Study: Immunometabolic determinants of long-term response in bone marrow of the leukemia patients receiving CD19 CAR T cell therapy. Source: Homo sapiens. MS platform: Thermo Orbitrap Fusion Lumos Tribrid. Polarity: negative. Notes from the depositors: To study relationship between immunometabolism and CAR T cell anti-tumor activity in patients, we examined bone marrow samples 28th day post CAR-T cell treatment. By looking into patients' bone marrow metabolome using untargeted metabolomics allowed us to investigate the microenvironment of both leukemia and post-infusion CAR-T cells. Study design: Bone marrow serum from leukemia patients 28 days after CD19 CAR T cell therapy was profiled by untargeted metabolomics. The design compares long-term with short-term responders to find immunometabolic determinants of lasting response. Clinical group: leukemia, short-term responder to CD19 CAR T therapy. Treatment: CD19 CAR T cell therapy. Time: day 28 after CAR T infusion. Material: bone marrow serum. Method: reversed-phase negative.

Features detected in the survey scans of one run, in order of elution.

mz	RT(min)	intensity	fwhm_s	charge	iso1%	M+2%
215.0512	8.49	1.2e6	3	-	-	-
157.0870	8.49	6.5e5	6	-	-	-
169.0082	8.49	3.1e5	51	-	-	-
148.0530	8.49	3.0e5	4	-	-	-
128.9966	8.49	2.3e5	59	-	-	-
212.9973	8.50	4.2e5	40	-	-	-
116.9957	8.50	4.0e5	70	-	-	-
301.0482	8.50	2.1e5	31	-	-	-
255.8222	8.50	2.1e5	20	-	-	-
186.9988	8.51	8.4e5	43	-	-	-
299.1866	8.51	5.4e5	5	-	-	-
287.2228	8.51	3.7e5	6	-	-	-
211.0187	8.51	2.7e5	33	-	-	-
202.9937	8.52	7.0e5	55	-	-	-
315.0274	8.52	4.2e5	52	-	-	-
260.9794	8.52	3.3e5	32	-	-	-
634.3345	8.53	2.3e5	50	-	-	-
207.0053	8.54	4.3e5	42	-	-	-
279.0259	8.55	1.9e5	31	-	-	-
278.9878	8.56	1.3e6	5	-	-	-
275.0230	8.56	2.8e5	4	-	-	-
213.0227	8.58	3.7e5	4	-	-	-
217.0093	8.58	2.5e5	43	-	-	-
248.9792	8.59	4.0e5	11	-	-	-
335.0334	8.59	3.8e5	60	-	-	-
276.9914	8.60	1.2e6	48	-	-	-
229.0094	8.60	9.8e5	14	-	-	-
251.0925	8.60	7.5e5	3	-	-	-
321.0175	8.60	7.5e5	80	-	-	-
249.0157	8.60	3.9e5	48	-	-	-
395.0336	8.60	3.8e5	107	-	-	-
178.2970	8.60	3.2e5	3	-	-	-
227.1290	8.60	3.2e5	4	-	-	-
237.0157	8.60	2.5e5	46	-	-	-
446.2916	8.61	4.9e5	2	-	-	-
269.0218	8.61	3.8e5	42	-	-	-
166.9927	8.61	3.0e5	47	-	-	-
299.0326	8.61	1.9e5	31	-	-	-
214.9937	8.62	9.4e5	31	-	-	-
595.2896	8.62	5.7e5	23	1	31	-
292.9858	8.62	5.3e5	48	-	-	-
315.1815	8.62	2.6e5	4	-	-	-
319.0388	8.63	5.2e5	33	-	-	-
162.9988	8.63	3.0e5	4	-	-	-
413.2186	8.65	4.2e5	2	-	-	-
275.0128	8.65	3.1e5	68	-	-	-
337.1423	8.65	2.8e5	5	-	-	-
283.0009	8.66	1.2e6	48	-	-	-
624.3136	8.66	5.4e5	4	-	-	-
546.2972	8.66	4.0e5	3	-	-	-
481.3133	8.66	3.6e5	63	-	-	-
628.2568	8.66	3.2e5	2	-	-	-
259.0194	8.66	2.3e5	43	-	-	-
285.0165	8.67	4.8e5	57	-	-	-
507.3283	8.67	4.0e5	62	-	-	-
289.0284	8.67	2.7e5	32	-	-	-
567.3179	8.68	8.1e5	4	-	-	-
285.2070	8.68	8.0e5	5	-	-	-
631.2417	8.68	6.7e5	2	-	-	-
187.1340	8.68	4.6e5	2	-	-	-
284.9802	8.68	3.8e5	21	-	-	-
313.1196	8.69	1.3e6	2	-	-	-
385.2384	8.69	1.1e6	2	-	-	-
287.0126	8.69	8.9e5	40	-	-	-
257.0038	8.69	5.1e5	90	-	-	-
542.3370	8.69	2.8e5	49	-	-	-
389.0245	8.69	2.7e5	15	-	-	-
193.0086	8.69	2.2e5	32	-	-	-
185.1183	8.70	4.4e5	8	-	-	-
265.1433	8.70	3.5e5	2	-	-	-
236.9792	8.71	9.3e5	3	-	-	-
258.9812	8.72	1.3e6	5	-	-	-
329.0044	8.72	1.0e6	20	-	-	-
593.3338	8.72	6.6e5	4	-	-	-
431.2290	8.72	3.4e5	2	-	-	-
233.0208	8.73	2.6e5	5	-	-	-
297.0168	8.74	4.4e5	61	-	-	-
213.0145	8.75	2.4e5	35	-	-	-
301.2023	8.75	2.4e5	2	-	-	-
299.1865	8.75	2.1e5	2	-	-	-
255.1602	8.76	7.8e5	3	-	-	-
230.9880	8.76	7.5e5	25	-	-	-
224.9960	8.76	7.3e5	39	-	-	-
294.9825	8.76	7.0e5	4	-	-	-
288.9915	8.76	6.4e5	48	-	-	-
235.0000	8.76	5.7e5	60	-	-	-
213.0226	8.76	5.4e5	5	-	-	-
310.9952	8.76	5.3e5	52	-	-	-
301.0285	8.76	2.9e5	28	-	-	-
331.0389	8.76	2.1e5	26	-	-	-
173.0029	8.76	2.0e5	53	-	-	-
337.0293	8.77	1.2e6	39	-	-	-
261.0156	8.77	4.9e5	41	-	-	-
177.0921	8.77	2.7e5	2	-	-	-
357.0367	8.77	2.2e5	34	-	-	-
159.0662	8.77	2.0e5	4	-	-	-
245.0030	8.78	6.5e5	60	-	-	-
180.9894	8.78	2.2e5	12	-	-	-
300.9919	8.79	1.3e6	38	-	-	-
361.0103	8.79	1.1e6	57	-	-	-
